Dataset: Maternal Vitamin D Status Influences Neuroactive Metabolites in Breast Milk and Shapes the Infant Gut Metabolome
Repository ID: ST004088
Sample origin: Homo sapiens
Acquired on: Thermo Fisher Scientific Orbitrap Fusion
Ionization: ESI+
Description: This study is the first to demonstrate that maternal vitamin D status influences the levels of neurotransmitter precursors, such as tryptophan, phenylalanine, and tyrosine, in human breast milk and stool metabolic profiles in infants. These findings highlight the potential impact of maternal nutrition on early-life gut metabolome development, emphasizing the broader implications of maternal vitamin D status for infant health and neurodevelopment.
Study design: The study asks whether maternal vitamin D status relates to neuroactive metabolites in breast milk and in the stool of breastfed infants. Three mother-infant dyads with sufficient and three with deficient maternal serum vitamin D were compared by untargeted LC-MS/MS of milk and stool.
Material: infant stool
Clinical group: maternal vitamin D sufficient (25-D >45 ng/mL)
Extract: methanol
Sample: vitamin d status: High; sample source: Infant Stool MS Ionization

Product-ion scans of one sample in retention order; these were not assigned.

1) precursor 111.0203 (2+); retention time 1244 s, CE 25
69.0448	236
72.9371	40
77.9988	268
80.1663	32
87.0041	999
87.5057	87
88.0042	492
88.5032	153
89.5068	118
90.9477	68
96.0093	98
97.0095	149
98.5120	264
99.5122	276
108.5177	45
111.0202	38
113.9636	721
114.9639	40
115.9640	279
116.9717	97
131.9741	248
133.9745	116
150.9384	48
163.2480	46
183.1261	33
186.7448	36
202.0777	87
211.9376	33

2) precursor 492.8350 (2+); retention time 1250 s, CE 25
103.5938	129
109.1010	262
116.2230	140
117.1732	115
121.1009	198
123.1167	280
128.0763	134
129.1022	679
135.1165	160
137.1319	161
143.9949	121
149.1321	172
150.9301	170
150.9365	206
151.6715	136
173.5486	211
175.7906	176
191.1790	164
202.0777	521
216.1344	972
225.0364	225
273.2574	274
389.8519	215
440.1645	278
645.5618	201
712.4147	999
713.4167	179
970.6260	200

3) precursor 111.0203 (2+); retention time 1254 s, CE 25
69.0448	251
70.4029	44
72.9372	39
73.0217	39
77.9988	290
78.9989	67
87.0041	999
87.5059	80
88.0043	698
88.5031	145
89.5067	106
90.9478	65
96.0096	50
97.0095	295
98.5120	323
99.5122	255
100.0109	45
106.5643	42
111.0205	47
113.9636	805
115.9639	367
116.9717	107
131.9742	230
133.9746	149
138.7513	45
156.8082	40
202.0777	102
211.0891	39

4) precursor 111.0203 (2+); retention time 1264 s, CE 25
69.0448	469
87.0041	904
87.5061	85
88.0044	105
88.5032	231
90.9478	144
96.0093	645
97.0095	991
98.5119	999
99.0139	84
99.5122	365
100.0110	175
104.8935	79
105.1199	78
106.0147	289
108.5175	567
111.0203	365
113.9636	947
115.9639	680
116.9721	141
131.5335	104
131.9742	896
133.9744	309
134.1420	83
154.9901	360
156.9905	178
173.5435	106
202.0777	219

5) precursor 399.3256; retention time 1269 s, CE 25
71.0857	25
111.0442	26
129.0547	35
133.0608	29
147.0651	32
296.2946	999
297.2979	106
381.3148	104
399.3251	92

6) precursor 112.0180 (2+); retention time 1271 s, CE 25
54.0850	102
65.1182	102
69.2115	128
69.3602	103
70.8995	107
84.7474	128
88.5033	498
89.5583	124
97.0095	999
97.5083	231
98.0072	672
99.5121	342
100.0110	338
100.5098	296
106.0148	294
107.0125	273
108.5176	706
109.5152	707
115.9639	614
116.9718	216
117.9593	404
133.9746	425
135.0563	108
135.9699	273
156.9904	161
158.9858	150
173.5437	286
202.0777	312

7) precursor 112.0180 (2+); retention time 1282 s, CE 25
61.8134	79
65.1934	77
71.5618	78
86.2520	82
88.0042	999
88.5031	481
88.5059	119
89.0020	779
97.0094	273
98.0073	96
99.5122	374
100.0141	86
100.5100	180
114.1674	79
115.9639	543
116.9616	99
116.9717	152
117.9594	296
118.9672	139
133.9744	117
134.9719	84
135.9702	230
145.3141	77
148.9913	77
150.1315	79
150.9341	83
183.9378	78
202.0777	222

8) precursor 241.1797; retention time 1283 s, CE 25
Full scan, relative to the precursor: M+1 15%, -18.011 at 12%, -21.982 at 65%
71.0855	463
90.8658	352
101.0596	999
111.0438	491
122.1522	353
129.0550	463
150.9379	448
152.1672	306
200.2001	517
202.0777	929
241.1765	542

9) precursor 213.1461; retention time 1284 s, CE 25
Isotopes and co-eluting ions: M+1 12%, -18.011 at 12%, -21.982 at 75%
139.9942	140
149.9402	229
194.2272	126
202.0777	365
206.7552	126
213.1462	999

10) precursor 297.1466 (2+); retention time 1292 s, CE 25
91.9092	362
100.8774	295
103.1225	310
105.2549	310
141.5975	287
145.9426	342
173.5454	715
191.4082	294
194.9527	298
202.0777	892
217.7339	300
271.9836	419
274.4792	354
279.2323	379
299.0618	999
300.0629	379
316.8480	327
360.3630	294
387.3780	332
457.8809	359

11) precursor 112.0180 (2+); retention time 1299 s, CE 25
57.1764	87
62.1234	89
76.8559	82
77.7472	99
78.9993	109
79.4980	115
82.4245	81
88.0043	999
88.5032	503
88.7683	115
89.0020	780
97.0095	271
98.0072	275
99.5122	301
100.0111	169
100.5099	247
115.9640	520
116.9622	126
117.9595	222
118.9671	97
122.2572	85
133.9747	234
147.7706	86
150.9353	114
152.0562	96
202.0777	265
214.5391	87

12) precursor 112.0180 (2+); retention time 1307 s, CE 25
57.1292	69
59.3689	83
62.5745	79
79.4981	108
88.0043	999
88.5032	192
89.0020	563
95.5148	79
97.0095	295
98.0073	213
99.5122	414
100.0108	113
100.5099	279
105.0143	76
115.9640	525
116.9717	123
117.9595	336
118.9676	82
131.0029	75
133.8449	83
133.9750	131
135.9704	102
150.9359	117
173.5444	109
202.0777	214

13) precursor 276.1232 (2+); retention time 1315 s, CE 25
74.9645	353
75.3778	348
81.0672	299
85.3966	307
173.5417	538
173.5488	559
202.0777	977
204.2260	392
235.1692	999
283.0360	307
322.3502	371
359.2822	352
365.5458	373
538.3075	354

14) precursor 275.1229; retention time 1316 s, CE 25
127.9267	416
159.1228	314
184.1017	330
202.0777	999

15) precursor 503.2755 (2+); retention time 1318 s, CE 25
104.1069	290
150.9348	66
173.5472	58
176.0495	52
184.0732	398
202.0777	129
215.9569	112
268.5728	47
269.9667	49
271.9831	482
273.9787	121
313.2741	211
314.2773	83
390.9874	63
456.8121	52
478.3307	275
479.3334	165
493.2687	90
494.2735	48
496.3411	999
497.3443	232
508.2144	136
510.2139	637
511.2177	187
512.2101	208
551.3629	60
813.9470	53
885.9387	49

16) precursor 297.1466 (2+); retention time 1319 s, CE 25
83.0856	137
85.1013	83
88.6443	66
95.0854	83
95.0930	77
109.1012	98
115.5321	70
123.1169	107
137.1322	82
150.5023	68
159.9202	100
165.0031	68
173.5482	135
202.0777	200
213.9411	174
215.9566	404
217.9519	108
239.2374	253
256.9832	82
271.9830	999
272.2282	75
272.9855	90
273.9786	318
299.0623	180
313.0096	177
390.5015	84
522.9639	79

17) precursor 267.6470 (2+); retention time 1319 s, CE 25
86.4810	416
86.5331	333
93.7001	326
105.5052	330
109.1010	389
145.9377	334
150.5969	355
151.9084	371
158.3603	349
173.5432	856
202.0777	999
220.1239	377
229.0982	383
235.2138	310
293.3289	382
306.4733	311
332.4937	330
361.9175	342
379.0800	377
452.5670	375

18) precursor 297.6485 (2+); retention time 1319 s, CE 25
90.4713	122
95.0856	207
109.1015	167
116.3785	131
123.0389	133
150.9341	254
150.9415	229
154.3088	148
202.0777	422
215.9561	172
216.6515	134
217.9521	282
239.2363	213
257.2488	167
271.9832	999
273.9784	659
319.4366	144
438.9817	140
477.4024	140
491.0658	147
580.3516	131

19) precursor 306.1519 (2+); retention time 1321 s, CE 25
85.4855	302
131.8434	371
150.9276	382
150.9352	537
152.3697	346
202.0777	999
445.0107	353
499.8638	411

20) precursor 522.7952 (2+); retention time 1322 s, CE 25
104.1070	624
184.0733	165
219.5345	120
224.1047	77
240.0996	164
247.5475	122
273.0059	45
313.2738	147
366.6626	184
367.1643	100
386.6784	59
390.9878	49
419.2562	41
478.3292	999
479.3328	310
494.2335	100
496.3394	53
511.2355	160
512.2384	49
514.2939	53
522.7988	289
549.2581	51
550.2589	139
567.2616	304
568.2646	143
732.3187	51
941.4822	164
942.4854	119

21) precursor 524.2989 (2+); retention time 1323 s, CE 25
104.1070	266
105.1104	19
184.0733	304
202.0777	20
240.0995	36
272.0194	22
282.0036	80
283.9988	19
300.0142	29
313.2740	39
314.0297	46
316.0247	17
330.0244	21
478.3294	292
479.3326	94
480.3361	29
493.1878	16
496.2339	129
496.3401	385
497.3437	60
498.2308	37
524.3005	999
525.8003	152
537.2592	29
552.2599	242
553.2629	48
554.2556	76
593.2804	20

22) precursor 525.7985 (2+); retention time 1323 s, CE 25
104.1069	645
184.0733	839
202.0777	100
282.0037	136
283.9990	167
302.0094	71
313.2742	73
314.0295	81
316.0259	130
332.0215	77
341.3054	183
410.2675	61
478.3297	794
479.3321	295
480.3340	66
496.2333	132
496.3400	999
497.2356	96
497.3437	478
498.2296	192
498.3479	70
525.8008	611
539.2527	100
552.2597	270
553.2632	308
554.2557	755
555.2576	171
556.2542	62

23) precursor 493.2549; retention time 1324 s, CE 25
80.0183	379
150.9454	385
150.9574	332
152.8449	406
202.0777	999
272.1592	402
463.7622	399

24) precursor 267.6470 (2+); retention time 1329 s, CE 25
75.6178	170
87.8652	196
94.5860	181
96.0746	174
98.2278	162
98.9841	999
119.2229	180
124.3663	164
173.5450	353
188.5438	169
195.0300	163
202.0777	517
202.9697	174
224.6514	206
239.4798	231

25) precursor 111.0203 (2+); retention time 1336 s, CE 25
57.4083	72
62.0904	58
69.0448	544
87.0040	634
88.5032	161
90.9477	99
96.0093	394
97.0095	757
98.5120	999
99.0138	73
99.5122	397
100.0110	221
106.0147	206
108.5175	624
111.0202	347
113.9637	629
115.9639	348
116.9720	69
117.3258	61
131.9742	561
133.9747	171
139.9878	83
154.9900	196
155.5716	64
156.9905	143
173.5408	137
173.5496	102
202.0777	155

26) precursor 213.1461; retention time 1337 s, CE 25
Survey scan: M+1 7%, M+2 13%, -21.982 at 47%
109.0102	138
149.9407	141
172.9556	131
202.0777	340
213.1462	999

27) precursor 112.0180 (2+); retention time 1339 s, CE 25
60.5243	87
60.5815	86
88.0043	999
88.5032	570
89.0020	450
89.5648	93
92.0108	84
97.0095	269
98.0075	146
99.5122	450
100.0111	138
100.5099	259
115.9639	579
116.9620	184
116.9717	191
117.9595	248
133.9744	205
150.9366	145
150.9547	97
158.6609	93
162.0917	95
173.5475	144
181.4133	90
202.0777	230
205.5167	90

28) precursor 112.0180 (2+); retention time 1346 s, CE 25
55.3925	129
63.3469	105
63.7479	106
86.1357	145
88.5033	347
89.0021	125
97.0095	999
97.5081	113
98.0073	623
98.2685	110
99.5122	446
100.0110	363
100.5097	193
106.0150	263
108.5175	614
109.5151	390
112.0181	208
115.9639	567
116.9617	118
116.9717	171
117.9593	236
133.9745	222
135.9699	166
153.2766	118
156.9908	140
194.0414	111
198.4019	110
202.0777	345

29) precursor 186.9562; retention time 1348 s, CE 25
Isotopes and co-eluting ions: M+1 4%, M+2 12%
55.9344	999
57.0699	705
96.9046	579
130.1588	650
181.0061	561

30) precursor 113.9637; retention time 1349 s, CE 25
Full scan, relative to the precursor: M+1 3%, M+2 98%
51.0654	290
59.8995	283
60.0471	318
68.0496	332
69.0699	425
71.0291	999
72.0806	347
79.0544	405
86.0602	506
91.0011	350
91.0572	323
96.0808	399

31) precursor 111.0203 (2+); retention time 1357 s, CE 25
59.1370	84
69.0448	630
87.0041	873
88.5034	120
89.5067	136
90.9476	85
96.0092	525
97.0094	943
98.5120	999
99.5122	355
100.0110	281
106.0148	322
106.1500	86
108.5175	743
111.0203	345
113.9636	914
115.9639	516
116.9722	177
131.9743	629
132.7878	92
133.9747	241
138.9799	89
154.9900	305
156.9908	177
157.9880	91
173.5417	257
193.8884	91
202.0777	211

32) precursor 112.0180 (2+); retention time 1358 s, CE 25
55.6756	98
57.3986	97
77.9668	97
88.0042	999
88.5033	489
89.0020	820
90.4082	87
97.0095	456
97.9369	100
98.0070	124
99.5121	444
100.0111	154
100.5101	337
115.9640	471
116.9624	88
116.9717	133
117.9594	288
118.9669	139
129.3307	90
133.9211	104
133.9747	143
134.7258	99
135.9700	109
150.9305	115
154.0174	107
173.5450	143
202.0777	262
208.9094	109

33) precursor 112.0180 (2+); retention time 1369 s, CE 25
53.1146	95
54.3232	93
69.2046	93
85.2297	101
85.4386	89
88.0043	999
88.5031	423
89.0020	679
97.0096	444
98.0071	174
99.5122	554
100.5100	290
112.0183	91
115.9640	499
116.9617	176
116.9718	174
117.9594	372
118.9674	177
128.1057	99
128.9706	89
131.7644	106
133.9746	334
135.9699	123
170.2559	100
173.5448	121
177.5235	104
202.0777	254
222.3537	100

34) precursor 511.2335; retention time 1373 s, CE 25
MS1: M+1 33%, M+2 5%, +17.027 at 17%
104.1071	70
118.0198	10
184.0733	227
185.0768	14
202.0777	25
217.9565	22
274.7121	10
338.9518	9
348.7130	9
492.3447	12
511.2338	999

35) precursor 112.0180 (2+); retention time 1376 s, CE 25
54.3949	139
57.0440	144
72.1845	140
82.7022	140
88.5032	496
97.0094	999
97.5083	225
98.0071	566
99.5121	462
100.0111	637
100.5099	371
104.8378	164
106.0146	263
107.0125	202
108.5175	897
109.5152	634
112.0176	140
115.9640	562
116.9620	175
116.9717	241
117.9593	282
134.9719	142
135.9701	364
145.4310	151
156.9906	286
162.5265	148
173.5452	286
202.0777	403

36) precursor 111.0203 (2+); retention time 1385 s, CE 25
54.1040	47
58.8479	52
69.0447	396
77.9988	193
87.0041	999
87.5059	55
87.8219	52
88.0043	886
88.5032	243
89.5068	134
90.5070	57
90.9475	90
96.0093	75
97.0095	265
98.5119	335
99.5122	398
100.0110	73
111.0205	71
113.9636	719
115.9640	398
116.9623	73
116.9718	164
131.9741	306
133.9745	194
173.5392	58
173.5465	146
202.0777	133
203.1906	55

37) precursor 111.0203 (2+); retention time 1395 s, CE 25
69.0448	698
80.7445	73
87.0041	807
88.0042	112
88.5033	137
90.9477	74
96.0094	484
97.0095	832
97.5082	81
98.5120	999
99.5122	289
100.0111	145
106.0148	208
108.5175	504
109.0194	72
111.0203	293
113.9636	619
115.9639	396
116.9719	121
119.6205	76
131.9742	546
133.9746	259
138.9801	79
139.9878	81
153.7415	74
154.9901	186
156.9910	107
202.0777	184

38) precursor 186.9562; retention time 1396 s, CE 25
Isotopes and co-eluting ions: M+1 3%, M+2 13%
81.9678	797
91.0258	925
122.9650	999
170.1566	822

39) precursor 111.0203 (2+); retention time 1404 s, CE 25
59.2401	70
60.1232	73
69.0448	677
87.0041	694
88.0046	98
88.5033	181
90.9477	77
96.0093	424
97.0095	999
98.5120	706
99.0137	86
99.5121	358
100.0109	133
101.6955	71
106.0150	135
108.5175	794
111.0201	381
113.9636	831
115.9640	512
131.9741	660
133.9746	217
138.9804	76
139.9882	109
154.9901	244
156.9906	124
158.8249	74
173.5486	223
202.0777	193

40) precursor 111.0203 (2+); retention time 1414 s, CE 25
69.0448	622
87.0041	843
88.5032	204
90.9479	80
96.0093	600
97.0095	808
98.5120	999
99.0138	102
99.5121	385
100.0110	250
106.0148	285
108.5175	699
108.9583	107
109.0197	78
111.0202	415
113.9636	750
115.9639	463
116.9717	216
117.6277	76
130.6135	83
131.5334	79
131.9742	677
133.9747	238
154.9901	253
156.9904	198
173.5454	90
202.0777	188
206.7345	80

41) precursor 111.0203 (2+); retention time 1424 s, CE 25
69.0448	494
77.9988	382
79.4979	44
87.0041	999
88.0043	873
88.5032	172
89.5069	93
90.5071	49
90.9477	81
96.0095	63
97.0096	270
98.5120	360
99.5122	357
100.0110	77
111.0205	73
113.9636	730
114.5177	48
115.9640	409
116.9621	75
116.9718	101
117.8823	44
131.9742	268
133.9746	118
135.0066	48
138.9796	54
173.5406	101
173.5491	103
202.0777	116

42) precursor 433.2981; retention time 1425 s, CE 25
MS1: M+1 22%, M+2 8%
71.0856	56
85.1012	42
133.0856	44
145.0007	38
149.0229	40
197.0114	89
198.9903	43
201.0878	38
202.0777	117
202.1798	43
213.0062	101
214.9857	120
229.0015	349
230.9806	51
247.0119	65
267.0912	109
283.0849	62
297.1010	94
393.2979	999
433.2988	323

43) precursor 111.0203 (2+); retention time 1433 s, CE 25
68.1296	43
69.0448	498
74.9395	47
77.9988	195
87.0041	999
88.0043	604
88.5032	188
89.5069	144
90.5071	71
90.9475	46
94.7510	43
96.0093	51
97.0095	192
98.5120	196
99.0138	64
99.5123	323
100.0110	62
111.0204	77
113.9637	635
115.9640	303
116.9620	53
116.9718	98
131.9742	299
133.9747	111
150.9332	57
173.5454	55
176.5717	46
202.0777	129

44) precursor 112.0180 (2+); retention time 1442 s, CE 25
70.5220	105
75.8609	132
79.4980	149
88.0042	999
88.5031	627
89.0020	769
95.7301	111
96.7701	102
97.0095	294
98.0073	351
99.5120	464
100.0108	128
100.5100	334
115.9639	783
116.9619	147
117.9593	300
118.9671	194
133.9743	313
150.9351	198
152.9813	100
173.5443	208
191.1595	116
202.0777	307
209.2607	137

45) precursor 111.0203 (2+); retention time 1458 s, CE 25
62.5340	46
69.0448	480
77.9988	282
78.9990	51
85.3361	53
87.0041	999
87.5059	45
88.0042	773
88.5031	176
88.5060	46
89.5068	136
90.9478	55
96.5007	43
97.0095	262
98.5120	271
99.5121	354
101.2115	43
108.5180	51
111.0201	66
113.9636	631
115.9640	405
116.9720	117
131.9742	247
133.9746	197
150.9329	59
154.6732	46
173.5447	52
202.0777	115

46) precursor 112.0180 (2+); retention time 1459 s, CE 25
55.5416	83
61.1869	96
63.3594	79
73.2361	79
75.1564	89
81.0738	83
88.0043	999
88.5033	301
89.0020	512
95.6061	78
97.0098	197
98.0073	157
99.5124	180
100.0111	214
100.5098	245
115.9640	455
116.9617	125
116.9720	129
117.9594	161
123.5105	78
133.9747	123
134.9720	103
135.9703	173
150.9350	117
150.9530	97
173.5464	122
201.8163	80
202.0777	225

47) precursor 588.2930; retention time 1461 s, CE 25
180.1018	248
202.0777	27
297.1236	51
299.1390	999
303.1704	423
462.2020	34
463.2081	50
464.2177	566
465.2213	114
588.2905	73

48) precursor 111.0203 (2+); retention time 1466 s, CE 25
69.0448	705
70.0650	78
71.3839	71
87.0041	652
87.0072	102
88.0044	126
88.5032	260
96.0093	420
97.0095	981
97.5084	83
98.5120	999
99.5122	304
100.0110	222
106.0147	283
108.5175	697
111.0203	293
113.9636	699
115.9640	561
116.9716	145
131.9742	505
133.9745	243
138.9799	82
139.9878	106
153.7961	70
154.9902	349
156.9904	155
173.5465	438
202.0777	191

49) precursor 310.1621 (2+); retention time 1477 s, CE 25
77.5938	280
91.3573	309
93.8443	300
95.0854	339
105.8223	305
108.7017	313
122.0905	269
138.7657	291
149.4156	288
173.5431	579
173.5506	292
181.8170	302
202.0777	999
250.9410	349
271.9833	443
272.4130	320
273.0060	358
274.5997	302
285.4915	349
572.2271	321

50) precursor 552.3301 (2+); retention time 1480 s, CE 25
104.1069	480
173.5394	94
173.5483	202
180.4651	45
184.0732	434
192.7535	50
202.0777	118
282.0026	78
299.6440	46
324.8239	53
325.7739	53
357.2201	59
506.3615	607
507.3649	223
522.2665	67
524.2650	152
524.3723	579
525.3773	183
543.3235	52
552.3322	999
565.2930	62
566.2892	56
578.2901	76
580.2922	382
581.2950	150
582.2889	150
724.3934	55
910.1025	59

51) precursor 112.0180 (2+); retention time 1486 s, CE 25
55.2670	174
55.5417	161
61.0796	175
67.1469	158
88.0943	164
88.5033	327
97.0097	999
98.0073	490
99.5127	357
100.0113	478
100.5100	266
108.5176	593
112.0180	281
115.9643	436
116.9721	196
117.9597	304
133.9748	417
134.9727	211
141.7105	169
144.7479	194
148.5656	171
150.7356	192
156.9909	179
173.5464	242
202.0777	449
218.9587	184
